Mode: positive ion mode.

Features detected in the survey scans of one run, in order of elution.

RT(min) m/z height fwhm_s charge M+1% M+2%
3.78 885.547 9.5e3 2 2 73 -
3.78 590.705 5.9e3 2 - - -
3.79 385.146 3.0e4 2 1 16 -
3.79 611.056 2.5e4 2 3 90 -
3.79 612.707 1.6e4 2 3 88 -
3.79 907.557 8.8e3 2 2 75 -
3.80 505.719 7.6e3 2 2 52 -
3.80 475.043 7.1e3 2 2 39 -
3.81 625.731 2.3e4 2 3 91 -
3.81 627.382 1.4e4 2 3 94 -
3.81 279.092 8.9e3 50 - - -
3.81 929.576 8.4e3 2 2 80 -
3.82 640.405 2.1e4 2 3 100 -
3.82 486.048 8.4e3 2 2 47 -
3.82 484.812 7.5e3 2 2 51 -
3.82 951.594 7.0e3 2 2 92 -
3.82 485.065 6.0e3 2 - - -
3.83 642.056 1.2e4 2 3 97 -
3.83 486.300 6.9e3 2 - - -
3.83 496.070 8.0e3 2 - - -
3.84 655.076 1.9e4 2 3 86 -
3.84 656.731 1.2e4 2 3 95 -
3.84 497.056 9.4e3 2 2 50 -
3.84 495.819 9.3e3 2 2 50 -
3.84 497.307 9.2e3 2 - - -
3.84 973.601 6.7e3 2 2 89 -
3.85 781.553 8.2e3 12 - - -
3.85 995.613 5.7e3 2 2 90 -
3.85 669.758 1.6e4 2 3 104 -
3.85 506.825 1.1e4 2 2 62 -
3.85 508.062 1.1e4 2 2 56 -
3.85 507.077 1.1e4 2 - - -
3.85 508.314 1.1e4 2 - - -
3.85 671.406 9.0e3 2 3 118 -
3.85 509.303 6.0e3 2 - - -
3.85 502.568 5.4e3 2 2 53 -
3.85 503.807 5.3e3 1 - - -
3.85 502.815 5.1e3 2 - - -
3.86 398.761 8.2e3 24 - - -
3.86 686.079 8.2e3 2 3 111 -
3.86 684.431 1.5e4 2 3 103 -
3.86 519.319 1.4e4 2 - - -
3.86 518.080 1.4e4 2 - - -
3.86 519.068 1.4e4 2 2 55 -
3.86 517.830 1.3e4 2 2 67 -
3.86 513.829 6.2e3 2 - - -
3.86 513.575 5.9e3 2 - - -
3.87 255.945 1.1e4 2 - - -
3.87 528.838 1.6e4 2 2 58 -
3.87 530.327 1.5e4 2 - - -
3.87 699.105 1.4e4 2 3 102 -
3.87 530.077 1.3e4 2 2 62 -
3.87 524.832 6.8e3 2 - - -
3.87 531.569 5.9e3 2 - - -
3.88 529.091 1.6e4 2 - - -
3.88 700.759 8.8e3 2 3 102 -
3.88 524.582 5.3e3 2 2 70 -
3.89 540.096 1.8e4 2 - - -
3.89 541.334 1.6e4 2 - - -
3.89 541.084 1.6e4 2 2 63 -
3.89 539.846 1.6e4 2 2 69 -
3.89 713.780 1.3e4 2 3 100 -
3.89 715.431 7.3e3 2 3 105 -
3.89 542.583 7.0e3 2 - - -
3.89 535.840 6.7e3 2 - - -
3.89 535.588 6.0e3 2 2 71 -
3.89 806.564 6.1e3 12 - - -
3.90 551.103 2.1e4 2 - - -
3.90 723.388 2.0e4 8 - - -
3.90 550.853 1.9e4 2 2 66 -
3.90 552.343 1.9e4 2 - - -
3.90 780.550 1.8e4 14 - - -
3.90 552.089 1.7e4 2 2 67 -
3.90 728.456 1.3e4 2 3 97 -
3.90 784.582 1.0e4 18 - - -
3.90 553.583 7.6e3 2 - - -
3.90 546.846 7.4e3 2 - - -
3.90 546.592 6.6e3 1 2 64 -
3.90 551.603 6.1e3 2 - - -
3.90 758.568 3.0e4 22 - - -
3.90 678.243 1.1e4 3 - - -
3.90 904.147 7.4e3 3 - - -
3.90 553.334 6.8e3 2 - - -
3.91 834.445 2.8e4 5 - - -
3.91 562.110 2.5e4 2 - - -
3.91 561.858 2.1e4 2 2 77 -
3.91 563.345 2.1e4 2 - - -
3.91 563.098 2.0e4 2 2 62 -
3.91 834.598 1.8e4 4 - - -
3.91 782.564 1.5e4 15 - - -
3.91 903.980 1.5e4 3 - - -
3.91 743.130 1.2e4 2 3 104 -
3.91 557.853 7.6e3 2 - - -
3.91 744.780 7.2e3 3 3 98 -
3.91 557.600 6.6e3 1 - - -
3.91 723.655 6.5e3 4 1 51 -
3.91 563.846 6.4e3 2 - - -
3.91 399.768 5.6e3 8 2 50 -
3.91 723.254 2.4e4 5 - - -
3.91 638.287 8.3e3 6 - - -
3.91 562.609 6.3e3 2 - - -
3.92 573.117 2.9e4 2 - - -
3.92 574.353 2.5e4 2 1 43 -
3.92 572.863 2.5e4 2 2 75 -
3.92 574.103 2.1e4 2 2 77 -
3.92 678.177 1.7e4 3 - - -
3.92 757.808 1.1e4 2 3 112 -
3.92 568.861 8.9e3 2 - - -
3.92 573.617 7.8e3 2 - - -
3.92 638.227 7.8e3 3 - - -
3.92 759.792 7.5e3 3 - - -
3.92 574.853 7.1e3 1 - - -
3.92 568.609 6.7e3 2 2 77 -
3.92 569.845 5.3e3 1 2 80 -
3.92 570.097 5.2e3 2 - - -
3.92 678.425 5.2e3 3 - - -
3.93 903.811 1.6e4 4 - - -
3.93 834.673 1.0e4 4 - - -
3.93 575.597 1.0e4 2 - - -
3.93 772.476 1.0e4 2 3 144 -
3.93 775.198 8.4e3 6 - - -
3.93 575.851 6.9e3 1 - - -
3.93 584.123 3.6e4 2 - - -
3.93 585.360 2.8e4 2 - - -
3.93 583.872 2.7e4 2 2 79 -
3.93 774.914 2.7e4 8 - - -
3.93 585.109 2.4e4 2 2 70 -
3.93 584.626 9.9e3 2 - - -
3.93 834.752 9.5e3 4 - - -
3.93 579.864 8.7e3 2 - - -
3.93 579.614 8.3e3 1 2 69 -
3.93 585.862 7.7e3 2 - - -
3.93 774.139 7.6e3 2 - - -
3.93 586.855 6.0e3 2 - - -
3.94 775.272 5.8e3 3 - - -
3.94 595.128 3.9e4 2 - - -
3.94 596.367 3.4e4 2 - - -
3.94 594.879 2.9e4 2 2 88 -
3.94 596.118 2.6e4 2 2 80 -
3.94 775.058 1.9e4 5 - - -
3.94 787.492 1.4e4 2 - - -
3.94 595.630 1.2e4 2 - - -
3.94 904.065 1.0e4 5 - - -
3.94 787.829 1.0e4 2 - - -
3.94 596.867 1.0e4 2 - - -
3.94 590.869 9.6e3 2 - - -
3.94 590.620 7.8e3 2 - - -
3.94 812.735 5.5e3 2 - - -
3.94 592.108 5.1e3 2 - - -
3.95 597.617 1.4e4 2 - - -
3.95 601.876 1.3e4 2 - - -
3.95 786.599 1.2e4 10 - - -
3.95 597.357 1.2e4 2 2 69 -
3.95 607.875 1.1e4 2 - - -
3.95 788.816 8.8e3 2 3 100 -
3.95 783.563 6.4e3 13 - - -
3.95 489.502 5.7e3 1 - - -
3.95 606.133 4.6e4 2 - - -
3.95 607.371 3.5e4 2 1 43 -
3.95 607.623 2.6e4 2 1 62 -
3.95 606.636 1.5e4 2 - - -
3.95 801.831 1.3e4 3 3 117 -
3.95 723.523 1.2e4 7 - - -
3.95 601.626 8.9e3 2 2 95 -
3.95 785.583 7.9e3 5 - - -
3.95 603.114 7.4e3 1 - - -
3.96 605.887 3.5e4 2 2 92 -
3.96 841.734 1.1e4 3 - - -
3.96 608.868 1.1e4 2 - - -
3.96 678.242 1.1e4 2 - - -
3.96 799.213 1.0e4 3 - - -
3.96 803.816 8.1e3 3 - - -
3.96 613.874 8.0e3 1 - - -
3.96 494.906 6.7e3 1 - - -
3.96 841.914 5.6e3 3 - - -
3.96 489.302 5.6e3 2 - - -
3.96 617.142 6.0e4 2 - - -
3.96 797.108 4.7e4 7 - - -
3.96 757.306 4.2e4 5 - - -
3.96 618.381 4.0e4 2 - - -
3.96 616.889 4.0e4 2 2 91 -
3.96 618.129 3.5e4 2 2 80 -
3.96 841.505 3.0e4 3 - - -
3.96 946.315 2.7e4 2 - - -
3.96 688.695 2.3e4 3 - - -
3.96 617.643 1.7e4 2 - - -
3.96 618.882 1.4e4 2 - - -
3.96 816.506 1.4e4 2 3 128 -
3.96 612.883 1.3e4 3 - - -
3.96 619.877 1.2e4 2 - - -
3.96 818.497 1.0e4 2 - - -
3.96 498.310 9.7e3 2 - - -
3.96 722.191 8.4e3 4 - - -
3.96 498.511 6.8e3 1 - - -
3.96 604.367 5.9e3 2 - - -
3.96 949.117 5.6e3 3 - - -
3.97 629.136 4.0e4 2 2 83 -
3.97 757.457 3.5e4 3 - - -
3.97 658.662 2.7e4 3 - - -
3.97 760.581 2.5e4 17 - - -
3.97 507.118 1.8e4 2 - - -
3.97 631.132 1.4e4 3 - - -
3.97 832.838 1.2e4 2 3 109 -
3.97 507.321 1.1e4 2 - - -
3.97 505.925 8.8e3 2 - - -
3.97 506.328 7.7e3 1 - - -
3.97 830.536 7.5e3 3 - - -
3.97 740.078 5.3e3 3 - - -
3.97 687.733 5.1e3 2 - - -
3.97 628.150 6.3e4 2 - - -
3.97 627.899 5.0e4 2 2 87 -
3.97 629.387 4.8e4 2 - - -
3.97 688.554 3.8e4 3 - - -
3.97 628.652 2.1e4 2 - - -
3.97 831.182 2.0e4 2 3 107 -
3.97 629.889 1.7e4 2 - - -
3.97 623.890 1.7e4 2 - - -
3.97 506.916 1.5e4 2 - - -
3.97 506.125 1.2e4 2 - - -
3.97 508.111 1.2e4 2 - - -
3.97 623.641 1.1e4 2 2 82 -
3.97 502.722 9.4e3 1 - - -
3.97 503.708 8.9e3 2 - - -
3.97 508.316 7.3e3 2 - - -
3.97 624.874 7.3e3 1 - - -
3.97 502.521 6.3e3 1 - - -
3.97 631.864 5.6e3 1 - - -
3.97 631.611 5.2e3 2 - - -
3.97 658.238 5.1e3 2 - - -
3.98 638.905 6.0e4 2 2 96 -
3.98 640.395 5.9e4 2 2 39 -
3.98 640.141 4.4e4 2 2 93 -
3.98 797.271 3.1e4 1 - - -
3.98 515.921 3.0e4 2 - - -
3.98 515.719 2.9e4 2 - - -
3.98 639.657 2.6e4 2 - - -
3.98 634.899 2.0e4 2 - - -
3.98 516.122 1.9e4 2 - - -
3.98 946.508 1.9e4 3 - - -
3.98 514.731 1.8e4 2 - - -
3.98 515.131 1.7e4 2 - - -
3.98 511.524 1.5e4 2 - - -
3.98 512.515 1.4e4 2 - - -
3.98 634.650 1.4e4 2 2 88 -
3.98 512.313 1.2e4 2 - - -
3.98 636.138 9.7e3 1 - - -
3.98 512.718 9.5e3 1 - - -
3.98 626.382 8.4e3 2 - - -
3.98 635.887 8.3e3 1 - - -
3.98 511.726 8.3e3 2 - - -
3.98 255.942 7.6e3 2 - - -
3.98 635.399 6.0e3 2 - - -
3.98 644.631 5.6e3 2 - - -
3.98 514.930 2.3e4 2 - - -
3.98 845.856 2.2e4 3 3 117 -
3.98 516.916 2.0e4 2 - - -
3.98 847.512 1.5e4 2 - - -
3.98 848.180 1.2e4 2 - - -
3.98 642.870 6.2e3 1 - - -
3.98 642.622 5.8e3 1 - - -
3.99 651.402 7.7e4 2 - - -
3.99 649.911 7.0e4 2 2 101 -
3.99 651.150 5.4e4 2 2 98 -
3.99 524.725 4.6e4 2 - - -
3.99 524.526 3.8e4 2 - - -
3.99 523.738 3.7e4 2 - - -
3.99 650.662 3.4e4 2 - - -
3.99 524.930 3.2e4 2 - - -
3.99 860.534 3.1e4 2 3 110 -
3.99 523.534 2.9e4 2 - - -
3.99 523.937 2.7e4 2 - - -
3.99 525.720 2.6e4 2 - - -
3.99 651.904 2.6e4 2 - - -
3.99 645.902 2.4e4 2 - - -
3.99 525.520 2.3e4 2 - - -
3.99 521.320 2.0e4 2 - - -
3.99 862.517 2.0e4 2 - - -
3.99 520.332 1.9e4 2 - - -
3.99 525.922 1.8e4 2 - - -
3.99 521.120 1.6e4 2 - - -
3.99 645.652 1.6e4 2 2 96 -
3.99 521.522 1.5e4 2 - - -
3.99 678.053 1.4e4 2 - - -
3.99 520.130 1.4e4 2 - - -
3.99 862.855 1.4e4 2 - - -
3.99 525.128 1.3e4 2 - - -
3.99 520.532 1.3e4 2 - - -
3.99 647.144 9.8e3 2 - - -
3.99 756.546 9.2e3 2 - - -
3.99 637.391 7.9e3 2 - - -
3.99 525.300 7.6e3 2 - - -
3.99 533.733 4.7e4 2 - - -
3.99 652.647 3.9e4 2 - - -
3.99 532.742 3.7e4 2 - - -
3.99 652.894 2.2e4 2 - - -
3.99 533.933 2.1e4 2 - - -
3.99 530.327 1.6e4 2 - - -
3.99 522.315 1.0e4 2 - - -
3.99 653.880 9.2e3 1 - - -
3.99 653.628 8.2e3 1 - - -
3.99 808.583 6.2e3 9 - - -
3.99 535.106 6.1e3 1 - - -
4.00 533.533 7.1e4 3 - - -
4.00 662.155 6.9e4 3 2 92 -
4.00 532.543 5.5e4 2 - - -
4.00 533.329 5.4e4 2 - - -
4.00 534.529 4.4e4 3 - - -
4.00 661.669 4.1e4 2 - - -
4.00 532.340 3.9e4 2 - - -
4.00 875.210 3.2e4 2 3 137 -
4.00 534.325 3.2e4 2 - - -
4.00 530.128 2.9e4 2 - - -
4.00 656.910 2.8e4 2 - - -
4.00 663.904 2.8e4 2 - - -
4.00 876.864 2.4e4 2 3 121 -
4.00 528.933 1.7e4 1 - - -
4.00 529.337 1.7e4 2 - - -
4.00 535.513 1.7e4 2 - - -
4.00 775.057 1.2e4 1 - - -
4.00 534.107 1.1e4 2 - - -
4.00 664.636 1.1e4 1 - - -
4.00 538.510 8.0e3 2 - - -
4.00 530.906 7.9e3 2 - - -
4.00 878.845 7.7e3 1 - - -
4.00 524.313 6.5e3 2 - - -
4.00 515.513 6.4e3 2 - - -
4.00 667.388 6.2e3 1 - - -
4.00 673.161 7.0e4 2 2 105 -
4.00 542.538 6.8e4 2 - - -
4.00 541.147 6.0e4 2 - - -
4.00 541.549 5.9e4 2 - - -
4.00 543.330 5.5e4 2 - - -
4.00 672.677 5.2e4 2 - - -
4.00 889.887 4.8e4 2 3 120 -
4.00 543.131 4.4e4 2 - - -
4.00 663.651 4.0e4 2 - - -
4.00 537.941 3.4e4 2 - - -
4.00 673.915 3.2e4 2 - - -
4.00 667.916 3.1e4 2 - - -
4.00 542.739 2.9e4 2 - - -
4.00 538.932 2.8e4 2 - - -
4.00 891.536 2.8e4 2 3 134 -
4.00 688.644 2.7e4 2 - - -
4.00 538.728 2.6e4 2 - - -
4.00 538.142 2.4e4 2 - - -
4.00 668.169 2.2e4 2 - - -
4.00 539.134 2.2e4 2 - - -
4.00 541.748 2.2e4 1 - - -
4.00 537.739 2.2e4 2 - - -
4.00 529.133 1.9e4 2 - - -
4.00 892.537 1.6e4 2 - - -
4.00 659.399 1.4e4 2 - - -
4.00 543.728 1.2e4 1 - - -
4.00 891.241 1.2e4 3 - - -
4.00 893.184 1.1e4 2 - - -
4.01 549.951 7.1e4 2 - - -
4.01 683.683 5.8e4 2 - - -
4.01 904.560 5.0e4 2 3 142 -
4.01 674.657 4.9e4 2 - - -
4.01 552.336 4.3e4 2 - - -
4.01 551.545 4.3e4 2 - - -
4.01 684.921 4.1e4 2 - - -
4.01 547.535 3.7e4 2 - - -
4.01 547.736 3.6e4 2 - - -
4.01 674.408 3.5e4 2 - - -
4.01 678.923 3.5e4 2 - - -
4.01 550.554 3.4e4 2 - - -
4.01 685.412 3.4e4 2 2 95 -
4.01 906.214 3.3e4 2 3 133 -
4.01 546.545 2.7e4 2 - - -
4.01 547.938 2.3e4 2 - - -
4.01 678.675 2.2e4 2 2 98 -
4.01 675.893 1.3e4 2 - - -
4.01 533.131 1.3e4 2 - - -
4.01 668.889 1.1e4 2 - - -
4.01 675.642 1.0e4 2 - - -
4.01 688.901 8.4e3 2 - - -
4.02 694.688 7.3e4 2 - - -
4.02 695.928 5.1e4 2 - - -
4.02 555.753 4.4e4 2 - - -
4.02 556.342 4.3e4 2 - - -
4.02 553.132 2.7e4 2 - - -
4.02 690.896 2.3e4 3 - - -
4.02 552.921 2.0e4 2 - - -
4.02 759.570 1.5e4 22 - - -
4.02 553.318 1.5e4 2 - - -
4.02 908.200 1.4e4 2 - - -
4.02 686.647 1.3e4 2 2 86 -
4.02 686.896 1.3e4 2 - - -
4.02 556.119 1.2e4 2 - - -
4.02 908.540 9.1e3 2 - - -
4.03 568.163 7.5e4 2 - - -
4.03 569.156 7.3e4 2 - - -
4.03 919.235 6.1e4 2 3 137 -
4.03 560.345 5.9e4 2 1 51 -
4.03 935.560 5.6e4 2 3 129 -
4.03 555.550 5.5e4 2 - - -
4.03 559.358 5.4e4 2 - - -
4.03 700.935 5.0e4 2 - - -
4.03 564.557 5.0e4 1 - - -
